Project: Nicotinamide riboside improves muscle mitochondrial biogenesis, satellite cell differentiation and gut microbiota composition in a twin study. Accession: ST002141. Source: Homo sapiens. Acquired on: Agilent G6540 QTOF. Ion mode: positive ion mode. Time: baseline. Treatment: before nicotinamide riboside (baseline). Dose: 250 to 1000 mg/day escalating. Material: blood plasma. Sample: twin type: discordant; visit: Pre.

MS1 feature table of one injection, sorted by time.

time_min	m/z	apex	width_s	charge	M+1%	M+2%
10.08	393.294	5.2e2	5	-	-	-
10.08	272.235	4.1e2	7	-	-	-
10.08	422.326	3.9e2	6	-	-	-
10.11	139.123	9.2e2	5	-	-	-
10.11	145.985	5.9e2	14	-	-	-
10.12	340.351	4.8e2	15	-	-	-
10.12	185.129	4.2e2	9	-	-	-
10.12	325.202	4.1e2	15	-	-	-
10.13	428.336	5.9e2	12	-	-	-
10.13	239.080	5.6e2	6	-	-	-
10.13	229.199	4.6e2	16	-	-	-
10.14	203.064	4.6e2	5	-	-	-
10.14	291.903	4.0e2	7	-	-	-
10.15	237.233	6.2e2	47	-	-	-
10.15	157.133	3.7e2	33	-	-	-
10.16	512.415	4.1e2	16	-	-	-
10.18	209.137	5.3e2	14	-	-	-
10.19	124.039	5.2e2	21	-	-	-
10.20	182.985	1.3e3	44	-	-	-
10.20	195.185	5.9e2	15	-	-	-
10.20	155.080	3.8e2	4	-	-	-
10.21	322.285	4.9e2	20	-	-	-
10.23	89.059	6.4e2	9	-	-	-
10.23	408.367	4.7e2	7	-	-	-
10.23	273.253	4.5e2	5	-	-	-
10.24	123.055	6.2e2	9	-	-	-
10.24	103.050	5.7e2	34	-	-	-
10.25	336.322	7.5e2	14	-	-	-
10.25	177.957	5.3e2	12	-	-	-
10.26	199.131	6.3e2	14	-	-	-
10.28	119.089	1.2e3	49	-	-	-
10.28	235.000	5.7e2	11	-	-	-
10.28	239.080	5.1e2	9	-	-	-
10.28	90.935	4.7e2	18	-	-	-
10.28	266.223	3.7e2	3	-	-	-
10.29	141.958	9.3e2	13	-	-	-
10.29	123.085	5.2e2	18	-	-	-
10.30	437.346	1.2e3	27	-	-	-
10.30	310.311	6.0e2	12	-	-	-
10.30	113.132	4.5e2	11	-	-	-
10.32	384.348	7.8e2	15	-	-	-
10.32	129.102	7.5e2	14	-	-	-
10.32	59.060	3.7e2	4	-	-	-
10.33	279.158	8.0e2	4	-	-	-
10.33	227.172	5.1e2	13	-	-	-
10.33	226.164	3.8e2	3	-	-	-
10.34	435.322	1.2e3	42	-	-	-
10.34	211.085	4.1e2	11	-	-	-
10.35	256.175	8.2e2	32	-	-	-
10.35	203.064	4.7e2	15	-	-	-
10.38	336.326	6.4e2	15	-	-	-
10.38	340.350	5.8e2	11	-	-	-
10.39	526.431	8.0e2	13	-	-	-
10.39	193.929	5.1e2	16	-	-	-
10.40	156.113	3.8e2	5	-	-	-
10.41	152.118	1.2e3	40	-	-	-
10.42	150.113	1.1e3	4	-	-	-
10.42	296.211	5.4e2	9	-	-	-
10.42	279.160	5.3e2	7	-	-	-
10.43	288.292	9.4e2	5	-	-	-
10.45	267.179	3.8e2	7	-	-	-
10.46	316.321	6.5e2	9	-	-	-
10.46	123.083	5.6e2	6	-	-	-
10.46	298.223	4.6e2	4	-	-	-
10.47	512.417	4.3e2	12	-	-	-
10.48	251.185	1.2e3	25	-	-	-
10.48	393.290	6.0e2	25	-	-	-
10.48	235.000	5.3e2	5	-	-	-
10.48	199.130	5.1e2	4	-	-	-
10.48	152.099	4.3e2	7	-	-	-
10.48	133.084	4.3e2	10	-	-	-
10.48	236.150	4.0e2	14	-	-	-
10.49	384.402	7.9e2	26	-	-	-
10.50	272.234	5.7e2	6	-	-	-
10.50	273.253	4.3e2	6	-	-	-
10.51	104.070	9.8e2	6	-	-	-
10.51	197.127	5.1e2	16	-	-	-
10.51	223.117	5.0e2	14	-	-	-
10.51	166.123	3.7e2	6	-	-	-
10.52	196.153	7.7e2	26	-	-	-
10.52	237.235	7.1e2	5	-	-	-
10.53	208.134	9.0e2	4	-	-	-
10.53	114.065	4.6e2	16	-	-	-
10.54	90.935	4.2e2	3	-	-	-
10.54	113.071	4.2e2	15	-	-	-
10.55	123.055	5.9e2	7	-	-	-
10.55	143.118	5.5e2	4	-	-	-
10.55	145.985	4.4e2	6	-	-	-
10.56	179.128	7.7e2	9	-	-	-
10.57	196.126	9.6e2	20	-	-	-
10.57	284.206	4.1e2	7	-	-	-
10.58	168.123	1.8e3	32	-	-	-
10.58	117.091	5.7e2	2	-	-	-
10.59	295.212	1.6e3	19	-	-	-
10.59	139.049	4.5e2	17	-	-	-
10.60	124.039	4.2e2	7	-	-	-
10.61	150.112	9.8e2	6	-	-	-
10.61	240.183	4.6e2	5	-	-	-
10.62	225.130	7.1e2	24	-	-	-
10.62	312.237	5.2e2	13	-	-	-
10.62	223.114	4.9e2	7	-	-	-
10.62	237.231	4.5e2	15	-	-	-
10.63	149.023	1.0e3	4	-	-	-
10.63	209.138	1.0e3	7	-	-	-
10.63	179.126	7.5e2	9	-	-	-
10.63	115.086	5.5e2	7	-	-	-
10.63	369.383	4.7e2	9	-	-	-
10.64	309.227	1.0e3	22	-	-	-
10.64	123.086	6.0e2	13	-	-	-
10.64	235.000	4.4e2	16	-	-	-
10.65	237.170	2.0e3	22	-	-	-
10.65	223.155	1.8e3	20	-	-	-
10.65	675.675	4.7e2	15	-	-	-
10.65	218.983	4.2e2	4	-	-	-
10.66	155.082	5.0e2	29	-	-	-
10.67	210.137	4.4e2	9	-	-	-
10.67	145.985	4.4e2	8	-	-	-
10.68	281.196	9.9e2	22	-	-	-
10.68	563.468	5.9e2	5	-	-	-
10.68	340.348	3.8e2	4	-	-	-
10.69	708.511	2.0e3	5	1	50	-
10.69	193.143	1.5e3	26	-	-	-
10.69	707.493	7.1e2	6	-	-	-
10.69	185.127	5.3e2	13	-	-	-
10.70	150.112	6.3e2	10	-	-	-
10.70	780.634	5.3e2	5	1	51	-
10.70	714.586	5.3e2	3	-	-	-
10.70	694.493	4.5e2	4	-	-	-
10.71	251.187	1.0e3	4	-	-	-
10.71	165.112	8.3e2	15	-	-	-
10.71	111.056	5.7e2	14	-	-	-
10.71	322.287	5.0e2	11	-	-	-
10.72	522.602	6.3e2	5	-	-	-
10.72	227.172	5.1e2	2	-	-	-
10.72	182.137	5.1e2	6	-	-	-
10.72	770.645	4.6e2	3	-	-	-
10.73	226.182	5.6e2	10	-	-	-
10.74	593.596	5.7e2	7	-	-	-
10.75	203.062	5.2e2	9	-	-	-
10.75	209.101	4.7e2	5	-	-	-
10.76	279.161	5.0e2	4	-	-	-
10.76	756.633	3.8e2	5	-	-	-
10.77	311.312	6.5e2	8	-	-	-
10.77	550.631	4.5e2	5	-	-	-
10.77	139.048	3.9e2	12	-	-	-
10.78	295.209	4.3e2	7	-	-	-
10.78	133.085	3.9e2	12	-	-	-
10.79	469.392	5.7e2	12	-	-	-
10.79	784.662	4.2e2	4	-	-	-
10.80	394.163	8.9e2	6	-	-	-
10.80	143.117	5.3e2	14	-	-	-
10.81	203.065	4.6e2	3	-	-	-
10.83	223.152	6.4e2	6	-	-	-
10.84	364.344	1.2e3	9	1	26	-
10.84	496.423	1.1e3	7	-	-	-
10.84	796.733	5.2e2	10	-	-	-
10.84	782.721	4.5e2	7	-	-	-
10.84	659.510	4.4e2	15	-	-	-
10.85	700.625	7.8e2	6	1	55	-
10.85	172.956	6.9e2	10	-	-	-
10.85	820.735	4.9e2	5	-	-	-
10.85	794.720	4.8e2	5	1	48	-
10.86	823.753	4.3e2	7	-	-	-
10.86	294.202	4.2e2	6	-	-	-
10.87	824.763	4.6e2	7	-	-	-
10.87	848.767	4.0e2	10	-	-	-
10.87	898.775	3.7e2	6	-	-	-
10.88	124.039	7.1e2	5	-	-	-
10.88	683.596	5.7e2	7	-	-	-
10.88	808.734	4.5e2	8	-	-	-
10.88	256.173	4.4e2	7	-	-	-
10.88	874.784	4.3e2	7	1	48	-
10.88	834.753	4.3e2	7	1	54	-
10.89	395.354	1.0e3	8	-	-	-
10.89	822.754	5.2e2	11	-	-	-
10.89	147.055	5.1e2	9	-	-	-
10.89	902.817	4.6e2	13	-	-	-
10.89	295.215	4.1e2	4	-	-	-
10.90	211.168	3.8e2	3	-	-	-
10.91	218.077	5.7e2	10	-	-	-
10.91	277.198	5.1e2	6	-	-	-
10.92	148.111	3.7e2	4	-	-	-
10.94	227.174	6.7e2	10	-	-	-
10.94	876.800	4.1e2	11	1	50	-
10.94	313.331	3.9e2	5	-	-	-
10.95	409.370	5.9e2	9	-	-	-
10.95	676.678	4.5e2	10	-	-	-
10.95	903.820	3.9e2	9	-	-	-
10.96	193.146	6.0e2	2	-	-	-
10.97	462.323	4.3e2	12	-	-	-
10.97	240.084	4.3e2	10	-	-	-
10.97	223.989	4.2e2	14	-	-	-
10.98	145.076	7.6e2	4	-	-	-
10.98	107.070	5.5e2	14	-	-	-
10.99	351.332	5.8e2	12	-	-	-
10.99	199.130	5.2e2	9	-	-	-
10.99	629.502	4.3e2	26	-	-	-
10.99	593.598	3.8e2	4	-	-	-
11.00	454.371	7.1e2	15	-	-	-
11.00	111.056	6.3e2	5	-	-	-
